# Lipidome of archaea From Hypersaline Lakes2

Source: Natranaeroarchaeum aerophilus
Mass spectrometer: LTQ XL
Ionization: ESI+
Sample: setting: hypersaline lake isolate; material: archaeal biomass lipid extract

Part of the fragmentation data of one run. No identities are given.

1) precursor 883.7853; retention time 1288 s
S above 40% of base peak at m/z 247.097, 527.149, 591.223, 865.522, 866.363.
M 10-40% at m/z 358.183, 368.148, 398.889, 415.079, 495.279, 523.277, 524.244, 525.307, 550.467, 607.335, 609.121, 619.129, 674.766, 719.171, 741.038, 811.224, 829.474, 837.374, 846.391, 849.182, 864.339, 867.145, 881.134.
W below 10% at m/z 355.990, 367.195, 518.021, 519.378, 749.984, 809.559, 853.596, 861.627.

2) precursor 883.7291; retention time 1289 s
S above 40% of base peak at m/z 247.119, 527.146.
M 10-40% at m/z 217.215, 281.169, 358.131, 523.205, 524.120, 569.068, 591.139, 606.190, 608.376, 631.164, 647.146, 728.706, 730.267, 731.407, 808.378, 813.328, 849.002, 863.224, 864.197, 865.362, 867.418, 881.526.
W below 10% at m/z 336.216, 347.288, 452.971, 581.560, 593.244, 603.060, 629.172, 690.974, 717.504, 732.447, 809.639, 823.224.

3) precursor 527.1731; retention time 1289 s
S above 40% of base peak at m/z 172.946, 453.023.
M 10-40% at m/z 154.905, 246.960, 354.981, 373.038, 435.044, 454.176, 509.024.
W below 10% at m/z 113.064, 126.941, 140.950, 169.012, 174.057, 196.951, 210.943, 228.958, 337.078, 356.035, 374.143, 436.186, 491.175, 510.048.

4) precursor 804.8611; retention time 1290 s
S above 40% of base peak at m/z 527.117.
M 10-40% at m/z 335.216, 373.106, 453.091, 525.010, 528.169.
W below 10% at m/z 173.024, 210.962, 247.040, 317.176, 333.207, 336.228, 337.135, 374.041, 435.186, 509.102, 510.206, 523.221, 631.285, 633.437, 721.098, 731.311, 732.355, 787.244.

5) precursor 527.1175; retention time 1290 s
S above 40% of base peak at m/z 172.919.
M 10-40% at m/z 155.073, 247.039, 435.217, 453.097.
W below 10% at m/z 111.131, 125.079, 173.988, 197.084, 210.955, 225.118, 228.985, 337.200, 355.165, 373.108, 436.275, 454.347, 491.258, 509.148.

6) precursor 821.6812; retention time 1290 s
S above 40% of base peak at m/z 527.162, 803.144, 819.449.
M 10-40% at m/z 549.425, 802.114, 804.197.
W below 10% at m/z 246.994, 260.187, 308.939, 367.208, 443.087, 521.303, 522.303, 523.198, 524.402, 548.045, 550.511, 551.386, 552.307, 578.529, 587.295, 645.138, 648.391, 649.498, 650.361, 668.334, 669.288, 715.844, 740.473, 743.559, 757.482, 785.163, 786.308, 805.306.

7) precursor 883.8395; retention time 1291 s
S above 40% of base peak at m/z 247.012, 527.281.
M 10-40% at m/z 522.562, 523.677, 524.749, 528.332, 539.967, 588.428, 593.059, 607.151, 610.303, 689.274, 728.629, 786.442, 809.451, 862.340, 864.447, 866.214, 867.197, 881.571.
W below 10% at m/z 259.846, 295.044, 362.874, 424.117, 592.267, 602.286, 677.321, 711.176, 773.443, 821.413, 835.369, 837.428, 839.136, 849.347, 865.162, 867.974.

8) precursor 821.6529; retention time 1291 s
S above 40% of base peak at m/z 549.349, 803.183, 819.362.
M 10-40% at m/z 523.198, 527.242, 551.490, 802.145, 804.261.
W below 10% at m/z 344.147, 367.076, 368.120, 369.198, 391.173, 457.150, 465.213, 521.137, 522.375, 524.383, 525.402, 528.208, 536.516, 537.290, 548.734, 550.671, 577.605, 587.211, 647.381, 648.688, 669.515, 693.093, 740.565, 748.234, 761.270, 785.383, 801.179, 805.082.

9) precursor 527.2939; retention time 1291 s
S above 40% of base peak at m/z 172.950, 453.025.
M 10-40% at m/z 154.994, 247.055, 355.005, 373.068, 435.129, 454.098.
W below 10% at m/z 127.037, 141.091, 173.916, 182.993, 210.903, 228.962, 337.164, 356.085, 374.120, 436.240, 491.153, 509.040, 510.125.

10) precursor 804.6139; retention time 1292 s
S above 40% of base peak at m/z 527.133.
M 10-40% at m/z 373.144, 453.069, 525.021, 528.017.
W below 10% at m/z 172.999, 210.999, 228.969, 246.913, 275.239, 317.242, 333.244, 335.265, 337.217, 435.198, 509.106, 631.320, 632.426, 721.209, 729.054, 730.435, 731.345, 787.250.

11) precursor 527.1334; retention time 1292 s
S above 40% of base peak at m/z 173.007.
M 10-40% at m/z 154.970, 246.974, 373.155, 453.076.
W below 10% at m/z 111.091, 127.000, 151.151, 169.117, 173.993, 197.034, 210.940, 225.173, 228.917, 248.011, 337.234, 355.100, 435.189, 454.062, 509.226, 510.124.

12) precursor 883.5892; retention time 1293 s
S above 40% of base peak at m/z 358.194, 529.576, 591.113, 611.175, 810.124, 822.166, 864.962, 866.068, 881.349.
M 10-40% at m/z 177.122, 187.114, 220.026, 246.861, 321.305, 325.079, 341.013, 360.412, 362.371, 493.428, 503.083, 527.297, 556.242, 565.602, 597.865, 608.360, 613.502, 624.145, 645.310, 672.236, 756.925, 765.884, 825.251, 828.955, 833.506, 847.428, 867.498.

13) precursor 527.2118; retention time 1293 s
S above 40% of base peak at m/z 172.942, 453.096.
M 10-40% at m/z 155.030, 246.935, 355.114, 373.086, 435.128, 454.062.
W below 10% at m/z 111.023, 168.969, 173.953, 210.943, 228.992, 356.056, 374.112, 436.136, 491.214, 509.115, 510.225.

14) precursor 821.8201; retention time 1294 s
S above 40% of base peak at m/z 527.147, 549.168, 803.159, 804.295, 819.341.
M 10-40% at m/z 246.939, 524.648, 525.842, 551.285, 802.023, 805.372.
W below 10% at m/z 313.220, 366.958, 463.274, 521.326, 522.572, 523.459, 528.005, 529.198, 545.861, 547.601, 550.296, 577.354, 633.396, 648.319, 649.279, 650.460, 669.254, 739.330, 758.197, 763.116, 768.141, 782.099, 785.159, 800.994, 806.424.

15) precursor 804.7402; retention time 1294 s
S above 40% of base peak at m/z 527.071.
M 10-40% at m/z 373.048, 453.056, 525.114, 528.182.
W below 10% at m/z 173.020, 210.957, 228.957, 247.018, 275.159, 317.287, 333.120, 334.138, 335.242, 337.249, 435.086, 454.135, 509.175, 510.190, 526.248, 529.277, 631.353, 632.342, 665.352, 691.160, 721.236, 729.234, 730.117, 731.160, 787.239.

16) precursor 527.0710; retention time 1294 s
S above 40% of base peak at m/z 172.917, 246.953, 453.090.
M 10-40% at m/z 155.009, 355.044, 373.022, 435.087, 509.232.
W below 10% at m/z 125.116, 127.153, 138.969, 173.946, 183.018, 210.907, 229.016, 335.316, 337.016, 356.144, 454.117, 491.069.

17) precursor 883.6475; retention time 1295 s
S above 40% of base peak at m/z 591.197, 592.076.
M 10-40% at m/z 247.097, 395.277, 584.751, 611.147, 738.487, 781.459, 786.922, 863.592, 864.952, 865.773, 866.516, 867.444, 881.317.
W below 10% at m/z 267.883, 359.267, 361.009, 366.958, 523.357, 524.804, 539.118, 542.844, 545.320, 593.168, 670.307, 673.208, 691.358, 697.519, 699.028, 747.799, 784.830, 810.876, 817.205, 848.869, 852.462.

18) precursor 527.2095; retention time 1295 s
S above 40% of base peak at m/z 172.920, 453.070.
M 10-40% at m/z 154.926, 246.945, 355.077, 372.962, 435.141, 454.009, 509.063.
W below 10% at m/z 111.015, 127.082, 168.960, 173.826, 182.931, 196.878, 211.048, 228.889, 356.126, 374.096, 436.113, 491.226, 510.046.

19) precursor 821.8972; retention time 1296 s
S above 40% of base peak at m/z 527.038, 549.190, 803.514, 819.394.
M 10-40% at m/z 246.927, 523.548, 524.648, 528.073, 669.481, 802.437, 804.449.
W below 10% at m/z 247.990, 367.102, 522.476, 525.720, 529.239, 551.192, 565.509, 577.329, 636.965, 649.512, 749.194, 795.636, 801.540.

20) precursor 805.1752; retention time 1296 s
S above 40% of base peak at m/z 526.992.
M 10-40% at m/z 373.004, 525.197, 528.146.
W below 10% at m/z 172.973, 210.903, 247.011, 317.240, 333.255, 335.201, 336.197, 374.087, 435.217, 453.087, 454.195, 509.128, 523.070, 529.200, 631.282, 729.244, 731.312, 787.171.

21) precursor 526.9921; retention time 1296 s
S above 40% of base peak at m/z 172.992, 247.053, 453.064.
M 10-40% at m/z 154.855, 372.812.
W below 10% at m/z 111.071, 125.095, 126.884, 155.944, 174.068, 197.041, 210.846, 228.944, 248.142, 337.295, 355.128, 374.122, 435.196, 436.178, 450.941, 454.039, 492.093, 509.036.

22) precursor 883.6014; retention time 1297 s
S above 40% of base peak at m/z 591.048, 611.176.
M 10-40% at m/z 246.946, 524.768, 527.331, 848.460, 850.358, 865.499, 866.494, 867.441, 881.491.
W below 10% at m/z 255.078, 275.234, 284.924, 339.132, 355.220, 523.193, 543.124, 571.436, 582.420, 583.906, 587.090, 588.513, 592.119, 608.899, 668.374, 672.308, 692.045, 711.045, 762.105, 814.937, 841.178, 846.461, 849.171, 852.357, 864.327.

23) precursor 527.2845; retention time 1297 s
S above 40% of base peak at m/z 172.932, 453.055.
M 10-40% at m/z 154.919, 246.977, 355.048, 373.028, 435.103.
W below 10% at m/z 141.108, 168.900, 174.011, 182.989, 210.911, 228.982, 337.237, 356.168, 374.181, 436.210, 454.171, 491.120, 509.021, 510.190.

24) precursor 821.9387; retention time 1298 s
S above 40% of base peak at m/z 246.942, 524.512, 527.087, 549.150, 802.670.
M 10-40% at m/z 523.153, 525.538, 528.179, 801.663, 803.357, 804.208, 819.445, 820.391.
W below 10% at m/z 248.012, 395.415, 521.740, 523.766, 529.249, 550.158, 647.426, 648.297, 649.265, 669.505, 805.349.

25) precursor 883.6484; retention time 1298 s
S above 40% of base peak at m/z 246.952, 524.563, 591.069, 611.217, 865.061, 866.303.
M 10-40% at m/z 358.204, 523.261, 527.237, 589.209, 592.175, 606.282, 734.611, 857.831, 867.267, 881.384, 883.657.
W below 10% at m/z 187.135, 269.982, 281.166, 411.225, 429.818, 522.017, 551.526, 593.274, 623.301, 629.422, 636.526, 690.427, 740.064, 744.969, 759.523, 785.030, 793.206, 809.388, 812.047.

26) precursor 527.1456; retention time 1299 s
S above 40% of base peak at m/z 172.906.
M 10-40% at m/z 154.947, 246.999, 355.010, 373.021, 435.065, 453.044.
W below 10% at m/z 111.086, 140.931, 173.971, 196.947, 210.941, 228.955, 248.078, 356.062, 374.120, 436.121, 454.021, 491.191, 509.081, 510.166.

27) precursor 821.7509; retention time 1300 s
S above 40% of base peak at m/z 246.985, 524.454, 549.100.
M 10-40% at m/z 523.373, 527.135, 528.100, 803.007, 819.390.
W below 10% at m/z 521.320, 522.295, 529.118, 669.399, 801.621, 802.266.

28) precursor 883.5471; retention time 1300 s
S above 40% of base peak at m/z 247.024, 591.216, 611.095, 865.043.
M 10-40% at m/z 459.722, 523.290, 527.169, 543.116, 575.404, 592.082, 726.401, 731.372, 753.201, 865.796.
W below 10% at m/z 357.114, 524.512, 547.124, 561.136, 578.889, 599.298, 603.965, 605.361, 608.320, 697.069, 701.211, 703.531, 773.295, 775.577, 798.569, 834.077, 846.101, 846.725, 847.961, 849.283, 866.416, 867.091.

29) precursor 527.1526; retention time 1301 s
S above 40% of base peak at m/z 172.982, 246.936, 452.967.
M 10-40% at m/z 154.923, 355.056, 373.002, 435.088, 454.185.
W below 10% at m/z 127.016, 174.001, 183.105, 210.969, 228.978, 248.029, 337.282, 356.231, 374.184, 436.232, 491.099, 509.045, 510.179.

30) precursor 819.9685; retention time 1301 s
S above 40% of base peak at m/z 246.967, 524.401, 527.201, 528.081.
M 10-40% at m/z 800.690, 801.505, 802.159, 803.043, 817.329.
W below 10% at m/z 352.899, 367.317, 368.243, 521.286, 522.213, 523.247, 529.077, 547.367, 549.255, 647.433, 739.534, 740.439, 799.324.

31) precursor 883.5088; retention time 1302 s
S above 40% of base peak at m/z 247.062, 591.204, 611.173, 865.336.
M 10-40% at m/z 524.189, 525.116, 731.405, 864.564.
W below 10% at m/z 291.055, 323.081, 360.196, 447.222, 451.172, 500.247, 527.246, 577.125, 584.945, 592.304, 593.222, 698.435, 758.263, 770.365, 797.191, 807.179, 811.197, 826.118, 831.179, 838.372, 840.288, 849.417, 863.170, 866.373, 867.352, 881.357.

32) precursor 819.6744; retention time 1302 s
S above 40% of base peak at m/z 247.069, 524.384, 527.093, 528.245.
M 10-40% at m/z 549.321, 800.582, 801.284, 802.286, 817.337.
W below 10% at m/z 367.149, 372.650, 521.459, 523.080, 525.190, 529.206, 546.411, 577.399, 647.575, 648.611, 667.375, 739.373, 741.491, 799.336, 802.940, 803.612, 809.427.

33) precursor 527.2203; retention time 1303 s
S above 40% of base peak at m/z 173.004, 246.996, 453.012.
M 10-40% at m/z 154.904, 355.010, 373.048, 435.089.
W below 10% at m/z 141.026, 174.035, 182.953, 211.004, 228.979, 248.024, 337.128, 356.132, 374.138, 436.109, 454.075, 491.126, 509.071, 510.026.

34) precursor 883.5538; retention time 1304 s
S above 40% of base peak at m/z 247.011, 591.196, 611.052.
M 10-40% at m/z 524.630, 592.343, 813.350, 864.488, 866.377, 867.286.
W below 10% at m/z 268.966, 343.230, 349.323, 360.187, 368.295, 378.316, 474.734, 504.006, 523.631, 525.404, 526.151, 527.078, 543.032, 563.188, 589.971, 609.526, 695.542, 729.616, 731.503, 819.088, 848.018, 862.622, 863.288, 865.261, 881.261.

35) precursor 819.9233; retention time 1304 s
S above 40% of base peak at m/z 247.004, 524.431, 527.180, 528.106.
M 10-40% at m/z 523.313, 529.157, 800.595, 801.441, 802.913, 817.366.
W below 10% at m/z 367.307, 453.158, 521.150, 522.287, 547.239, 549.279, 667.467, 799.882, 802.260.

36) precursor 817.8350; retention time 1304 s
S above 40% of base peak at m/z 797.773, 799.163, 815.454.
M 10-40% at m/z 283.127, 327.066, 334.029, 371.141, 423.160, 457.009, 475.197, 519.156, 522.261, 524.381, 538.386, 547.299, 591.017, 614.254, 673.528, 733.248, 739.526, 740.609, 771.260, 780.474, 781.570, 783.310, 800.703, 801.405, 816.248.
W below 10% at m/z 176.961, 234.043, 249.063, 367.224, 503.015, 627.235, 733.927, 738.248.

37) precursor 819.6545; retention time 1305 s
S above 40% of base peak at m/z 246.896, 524.519, 527.100, 528.088.
M 10-40% at m/z 800.189, 801.036, 801.937, 817.405.
W below 10% at m/z 367.215, 523.145, 523.778, 529.286, 547.104, 549.318, 647.274, 667.487, 740.566, 798.937, 803.100, 808.739.

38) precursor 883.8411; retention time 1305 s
S above 40% of base peak at m/z 246.980, 524.502, 611.109.
M 10-40% at m/z 591.118, 592.190, 866.202.
W below 10% at m/z 247.969, 268.918, 522.679, 523.515, 525.366, 526.036, 527.103, 543.100, 587.724, 593.014, 799.812, 863.575, 864.446, 865.234, 867.336, 881.823.

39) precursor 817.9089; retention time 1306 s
S above 40% of base peak at m/z 371.055, 739.888, 799.189, 816.295.
M 10-40% at m/z 221.052, 378.376, 521.310, 522.198, 591.700, 669.289, 721.450, 733.407, 737.478, 740.571, 798.245, 800.033, 801.070.
W below 10% at m/z 415.308, 416.177, 457.136, 618.886, 655.054, 689.264, 757.040, 760.309, 815.296.

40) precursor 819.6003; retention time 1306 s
S above 40% of base peak at m/z 246.899, 527.074, 528.171, 800.699.
M 10-40% at m/z 523.536, 524.516, 802.415, 817.470.
W below 10% at m/z 295.170, 503.358, 522.392, 529.204, 547.215, 549.197, 740.074, 773.322, 784.630, 785.407, 798.972, 799.883, 801.691.
